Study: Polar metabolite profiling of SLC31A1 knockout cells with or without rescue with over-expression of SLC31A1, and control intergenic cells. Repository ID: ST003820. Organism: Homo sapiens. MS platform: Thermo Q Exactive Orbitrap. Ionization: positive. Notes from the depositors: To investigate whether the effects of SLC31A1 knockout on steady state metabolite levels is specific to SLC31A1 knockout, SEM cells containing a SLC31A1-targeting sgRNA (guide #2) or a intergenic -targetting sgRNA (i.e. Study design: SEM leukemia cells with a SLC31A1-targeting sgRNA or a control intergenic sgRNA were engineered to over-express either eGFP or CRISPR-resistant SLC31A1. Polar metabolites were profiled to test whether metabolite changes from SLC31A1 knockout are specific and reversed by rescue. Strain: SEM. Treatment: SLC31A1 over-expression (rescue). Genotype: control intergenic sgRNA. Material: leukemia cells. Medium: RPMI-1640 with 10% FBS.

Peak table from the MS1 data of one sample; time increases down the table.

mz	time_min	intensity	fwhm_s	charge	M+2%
293.157	2.87	7.7e5	10	-	-
298.097	2.87	6.7e5	13	-	-
141.113	2.87	6.4e5	66	-	-
294.055	2.87	5.8e5	8	-	-
158.056	2.87	5.0e5	16	-	-
399.172	2.87	4.9e5	37	-	-
208.016	2.87	4.8e5	11	-	-
315.139	2.87	4.8e5	19	-	-
82.065	2.87	4.6e5	45	-	-
156.066	2.87	4.1e5	22	-	-
291.141	2.87	4.0e5	14	-	-
198.135	2.87	4.0e5	59	-	-
568.993	2.87	3.9e5	6	-	-
128.107	2.87	3.6e5	37	-	-
250.051	2.90	1.5e6	48	-	-
168.069	2.90	1.3e6	48	-	-
431.037	2.90	1.2e6	8	-	-
137.071	2.90	1.0e6	19	-	-
345.163	2.90	6.5e5	31	-	-
261.131	2.90	5.5e5	19	-	-
84.044	2.90	4.3e5	89	-	-
251.125	2.90	4.2e5	27	-	-
147.077	2.90	3.7e5	27	-	-
445.165	2.93	9.9e5	22	-	-
156.085	2.93	4.6e5	6	-	-
157.061	2.96	1.3e6	13	-	-
339.170	2.96	1.3e6	55	-	-
96.044	2.96	9.4e5	14	-	-
85.079	2.96	6.6e5	35	-	-
235.081	2.96	5.9e5	54	-	-
186.149	2.96	4.9e5	13	-	-
385.170	2.96	3.5e5	35	-	-
252.138	2.96	3.2e5	13	-	-
218.175	2.98	1.1e6	14	-	-
280.122	2.98	8.7e5	13	-	-
212.139	2.98	6.5e5	24	-	-
246.170	2.98	6.3e5	11	-	-
310.049	2.98	3.8e5	13	-	-
202.180	3.01	2.2e6	16	-	-
422.185	3.01	1.5e6	16	-	-
212.106	3.01	1.3e6	59	-	-
438.180	3.01	8.5e5	16	-	-
364.190	3.01	4.9e5	13	-	-
212.013	3.01	3.8e5	40	-	-
383.185	3.01	3.3e5	13	-	-
212.151	3.01	3.2e5	16	-	-
401.196	3.04	2.4e6	29	1	-
417.021	3.04	2.4e6	13	1	11
242.284	3.04	1.2e6	5	-	-
171.120	3.04	8.4e5	86	-	-
294.145	3.04	4.8e5	18	-	-
254.150	3.04	3.9e5	37	-	-
405.206	3.04	3.7e5	27	-	-
316.162	3.04	3.4e5	35	-	-
218.110	3.09	1.0e6	145	-	-
124.059	3.09	4.2e5	11	-	-
366.181	3.09	3.1e5	19	-	-
87.055	3.14	3.1e6	77	-	-
155.093	3.14	2.5e6	8	-	-
97.040	3.14	1.9e6	11	-	-
86.084	3.14	1.6e6	11	-	-
157.108	3.14	8.4e5	18	-	-
86.071	3.14	6.6e5	8	-	-
90.055	3.14	6.0e5	38	-	-
143.101	3.14	4.3e5	35	-	-
161.092	3.14	3.7e5	21	-	-
118.061	3.14	3.7e5	30	-	-
200.201	3.14	3.7e5	124	-	-
102.055	3.14	3.6e5	43	-	-
200.103	3.14	3.4e5	6	-	-
146.081	3.17	3.8e5	13	-	-
247.094	3.17	3.2e5	13	-	-
141.066	3.20	2.3e6	27	-	-
97.064	3.20	1.5e6	6	-	-
148.087	3.20	1.0e6	24	-	-
99.068	3.20	6.4e5	45	-	-
76.039	3.20	4.6e5	54	-	-
355.064	3.20	4.4e5	13	-	-
212.079	3.20	4.1e5	6	-	-
120.066	3.22	1.0e6	14	-	-
171.149	3.22	7.6e5	86	-	-
100.063	3.22	6.6e5	26	-	-
693.994	3.22	5.0e5	18	-	-
239.176	3.22	4.4e5	19	-	-
210.113	3.22	3.8e5	22	-	-
212.114	3.22	3.5e5	38	-	-
198.124	3.25	2.6e6	18	-	-
130.123	3.25	1.6e6	14	-	-
148.097	3.25	1.6e6	10	-	-
144.982	3.25	1.5e6	14	-	-
270.148	3.25	1.4e6	78	-	-
187.071	3.25	1.1e6	10	-	-
171.105	3.25	1.1e6	72	-	-
172.110	3.25	1.0e6	21	-	-
355.146	3.25	3.9e5	13	-	-
237.182	3.25	3.3e5	17	-	-
130.086	3.27	1.7e6	14	-	-
242.284	3.27	9.8e5	5	-	-
171.119	3.27	8.4e5	24	-	-
392.156	3.27	4.6e5	17	-	-
